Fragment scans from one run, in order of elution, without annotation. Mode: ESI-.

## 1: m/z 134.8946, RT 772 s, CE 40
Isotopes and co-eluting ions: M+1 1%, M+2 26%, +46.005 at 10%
79.0747	5
92.0845	21
99.9257	68
112.1399	5
134.8947	999

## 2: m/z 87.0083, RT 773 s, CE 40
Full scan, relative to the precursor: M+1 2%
55.8244	90
75.3199	100
87.0084	999

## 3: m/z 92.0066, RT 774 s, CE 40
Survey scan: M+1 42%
65.0139	999

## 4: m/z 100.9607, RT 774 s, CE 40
99.9258	671
100.0037	20
100.9334	999
100.9608	441

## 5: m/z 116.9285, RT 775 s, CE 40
99.9258	361
100.9257	10
116.9286	999

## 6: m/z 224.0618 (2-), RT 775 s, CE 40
60.4196	132
78.4769	140
92.0814	285
92.0872	311
92.9449	118
96.9600	999
131.1583	128
153.9309	151
177.9031	312
178.9055	130
179.9185	280
221.0770	146
224.0629	221

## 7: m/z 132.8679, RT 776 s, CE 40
58.8917	13
68.8655	13
132.8680	999

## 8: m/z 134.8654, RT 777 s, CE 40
92.0841	13
99.9255	187
134.8657	999

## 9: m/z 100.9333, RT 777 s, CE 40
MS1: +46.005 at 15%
83.9301	6
92.0828	5
100.9334	999

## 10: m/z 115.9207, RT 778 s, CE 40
89.0142	32
92.0852	11
97.9310	79
99.9257	999
115.9205	117

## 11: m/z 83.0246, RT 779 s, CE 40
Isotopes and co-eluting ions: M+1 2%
66.9588	12
68.0012	13
83.0247	999

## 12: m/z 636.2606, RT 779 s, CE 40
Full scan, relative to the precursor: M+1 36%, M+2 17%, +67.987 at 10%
92.0816	17
92.0864	39
99.9258	58
116.9287	999
338.1783	10
339.9606	10
396.7512	12
553.8101	12

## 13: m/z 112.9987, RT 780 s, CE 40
68.9952	999

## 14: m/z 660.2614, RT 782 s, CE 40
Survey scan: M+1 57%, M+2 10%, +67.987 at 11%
75.9004	53
82.9348	66
92.0857	64
99.9259	79
116.9286	999
151.9179	51
217.9787	50
229.9296	55
297.7010	50
357.9896	60
362.0452	57

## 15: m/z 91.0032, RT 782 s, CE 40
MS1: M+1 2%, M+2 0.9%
62.1042	999
67.8768	967
87.6567	997
88.1138	962

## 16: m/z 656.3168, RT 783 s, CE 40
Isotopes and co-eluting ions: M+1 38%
76.0386	505
112.9860	999
133.9994	537
181.1759	612
304.2816	566
456.3669	634

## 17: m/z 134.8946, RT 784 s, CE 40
65.0139	5
92.0841	10
99.9258	96
134.8947	999

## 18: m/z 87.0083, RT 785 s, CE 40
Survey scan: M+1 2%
76.8003	117
79.3307	96
82.6339	104
83.0798	131
87.0083	999

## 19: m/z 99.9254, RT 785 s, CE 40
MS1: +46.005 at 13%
70.0933	8
82.9848	8
83.9308	10
92.0816	10
97.9309	73
99.9258	999

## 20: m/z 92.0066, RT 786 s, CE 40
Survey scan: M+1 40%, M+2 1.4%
65.0139	999
73.0746	11

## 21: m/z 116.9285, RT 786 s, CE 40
99.9257	339
100.9258	9
116.9286	999

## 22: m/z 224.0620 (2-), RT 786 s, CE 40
50.5297	98
91.9433	107
92.0848	213
96.9598	999
114.7516	122
125.2618	106
137.8434	90
224.0613	139
280.2813	110
341.0694	117
351.1639	129

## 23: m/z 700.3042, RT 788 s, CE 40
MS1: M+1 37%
54.0458	81
92.0848	360
112.9857	999
272.0365	81
650.5605	93
656.9202	123

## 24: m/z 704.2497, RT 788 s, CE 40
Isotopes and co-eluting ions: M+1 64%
92.9355	26
99.9255	53
116.9286	999
138.8903	37
203.7936	26
360.9820	29

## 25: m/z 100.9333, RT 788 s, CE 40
83.9306	15
92.0832	6
100.9334	999

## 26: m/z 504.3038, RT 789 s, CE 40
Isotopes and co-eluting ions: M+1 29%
78.9588	442
92.0845	144
119.0872	100
167.9182	102
279.2341	999
442.3568	125
504.3108	225

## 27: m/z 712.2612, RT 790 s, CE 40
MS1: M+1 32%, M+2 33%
90.9334	999
102.9334	657
130.9403	136
146.9231	285
166.1149	119
219.8616	115
293.8440	162
355.7497	144
542.8378	127
695.3533	174
701.1456	138
701.7092	135

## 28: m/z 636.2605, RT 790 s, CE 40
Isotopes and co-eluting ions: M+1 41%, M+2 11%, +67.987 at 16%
92.0842	67
99.9254	58
116.9287	999

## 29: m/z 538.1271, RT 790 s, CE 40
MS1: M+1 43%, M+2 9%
92.0818	216
92.0862	241
99.9258	999
102.9294	206
118.9247	289
121.9281	197
133.8288	164
474.1344	286
508.2595	220

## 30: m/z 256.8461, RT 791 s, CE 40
85.4128	52
99.9259	116
109.4178	58
116.9286	999

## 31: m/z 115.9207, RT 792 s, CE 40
89.0142	24
97.9312	75
99.9258	999
115.9207	51

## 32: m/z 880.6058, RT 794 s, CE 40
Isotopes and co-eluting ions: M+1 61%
104.9488	505
115.0501	411
185.9861	487
283.2650	999

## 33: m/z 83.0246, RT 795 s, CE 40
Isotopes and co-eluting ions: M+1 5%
63.9744	11
68.0010	15
83.0247	999

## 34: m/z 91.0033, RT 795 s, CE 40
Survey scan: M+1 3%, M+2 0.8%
65.0142	999
84.3692	969

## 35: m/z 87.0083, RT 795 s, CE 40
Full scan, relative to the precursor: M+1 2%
50.5757	145
59.0129	156
59.6975	142
65.0868	137
65.6109	140
69.4634	152
87.0085	999

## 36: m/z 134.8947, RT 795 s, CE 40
99.9258	88
134.8947	999

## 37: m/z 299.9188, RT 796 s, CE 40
60.9116	139
61.9776	138
69.0290	120
69.9214	129
92.0842	999
99.9254	222
185.0079	240
281.0421	124
291.0123	137

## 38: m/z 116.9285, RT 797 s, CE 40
99.9258	345
100.9258	10
116.9286	999

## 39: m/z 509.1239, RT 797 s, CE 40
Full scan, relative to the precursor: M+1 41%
52.0441	153
99.9258	999
191.8338	174
227.1818	202
242.2655	177
325.7444	166
496.4240	255
509.1245	363

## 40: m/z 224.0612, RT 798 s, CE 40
92.0827	163
96.9601	999
105.8840	102
139.0502	90
151.8806	105
177.9033	500
179.9196	121

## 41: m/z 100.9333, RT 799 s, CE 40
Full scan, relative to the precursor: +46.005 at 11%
83.9303	12
100.9334	999

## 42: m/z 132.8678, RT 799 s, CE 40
56.9239	9
92.0835	12
132.8680	999

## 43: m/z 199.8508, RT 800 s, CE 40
51.3334	137
88.2010	133
99.9258	746
199.8514	999

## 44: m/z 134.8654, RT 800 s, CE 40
92.0814	42
92.0877	19
99.9258	190
134.8658	999

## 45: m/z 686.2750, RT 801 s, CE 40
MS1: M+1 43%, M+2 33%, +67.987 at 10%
60.9123	34
102.9486	133
116.9285	999
146.9389	41

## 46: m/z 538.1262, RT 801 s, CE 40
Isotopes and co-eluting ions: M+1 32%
55.0225	187
92.0865	282
99.9258	999
118.9241	242
124.0805	191
193.8537	209

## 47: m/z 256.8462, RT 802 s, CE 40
75.9895	41
99.9255	76
116.9286	999
148.0903	40
238.9803	37

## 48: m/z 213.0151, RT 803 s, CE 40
77.0746	74
92.0816	161
92.0872	120
100.9331	120
115.9207	124
118.9243	999
177.9032	168
197.9921	474

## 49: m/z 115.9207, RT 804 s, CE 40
89.0141	26
97.9311	94
99.9258	999
115.9208	39

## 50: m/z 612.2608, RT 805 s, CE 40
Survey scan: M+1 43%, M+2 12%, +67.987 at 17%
78.0641	12
92.0841	100
99.9258	58
116.9287	999
213.8002	13
436.6798	13
548.7776	15

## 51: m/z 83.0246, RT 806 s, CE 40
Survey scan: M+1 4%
66.9585	13
68.0011	14
83.0246	999

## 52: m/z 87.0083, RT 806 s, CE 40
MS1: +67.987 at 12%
59.1618	93
70.1750	100
80.9404	98
87.0083	999

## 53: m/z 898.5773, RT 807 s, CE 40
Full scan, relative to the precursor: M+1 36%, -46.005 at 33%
112.9855	427
116.9285	999
154.9534	160
283.2359	172
311.2111	190
359.3777	222
581.4416	184
693.0737	199
746.4230	240

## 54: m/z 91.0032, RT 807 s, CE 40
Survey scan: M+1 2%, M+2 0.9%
51.6962	742
65.0139	999

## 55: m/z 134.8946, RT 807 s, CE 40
99.9258	69
134.8946	999

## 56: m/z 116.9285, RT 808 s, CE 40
92.0864	14
99.9258	344
100.9258	12
116.9286	999

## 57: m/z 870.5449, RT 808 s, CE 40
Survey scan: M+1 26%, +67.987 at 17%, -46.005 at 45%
92.0811	949
92.0872	999
112.9857	579
265.7951	255
279.8466	306
283.9516	226
298.0740	241
313.2934	220
355.2344	251
723.1312	272

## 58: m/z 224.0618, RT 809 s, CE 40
92.0827	139
96.9598	999
177.9030	127
179.9189	175

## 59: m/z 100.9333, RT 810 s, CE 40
83.9304	13
100.9334	999

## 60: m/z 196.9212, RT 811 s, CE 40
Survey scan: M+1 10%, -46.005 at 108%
92.0869	671
94.9265	999
106.9263	503
112.9851	599
122.0287	518
135.0091	595
181.0005	672

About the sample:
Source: Canis lupus familiaris
Acquired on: Thermo Q Exactive Orbitrap
Preparation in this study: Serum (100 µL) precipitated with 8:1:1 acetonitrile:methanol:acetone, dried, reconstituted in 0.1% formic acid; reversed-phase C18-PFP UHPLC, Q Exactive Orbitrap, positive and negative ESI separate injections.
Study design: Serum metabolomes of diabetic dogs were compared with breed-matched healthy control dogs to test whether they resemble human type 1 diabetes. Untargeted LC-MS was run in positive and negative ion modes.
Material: serum
This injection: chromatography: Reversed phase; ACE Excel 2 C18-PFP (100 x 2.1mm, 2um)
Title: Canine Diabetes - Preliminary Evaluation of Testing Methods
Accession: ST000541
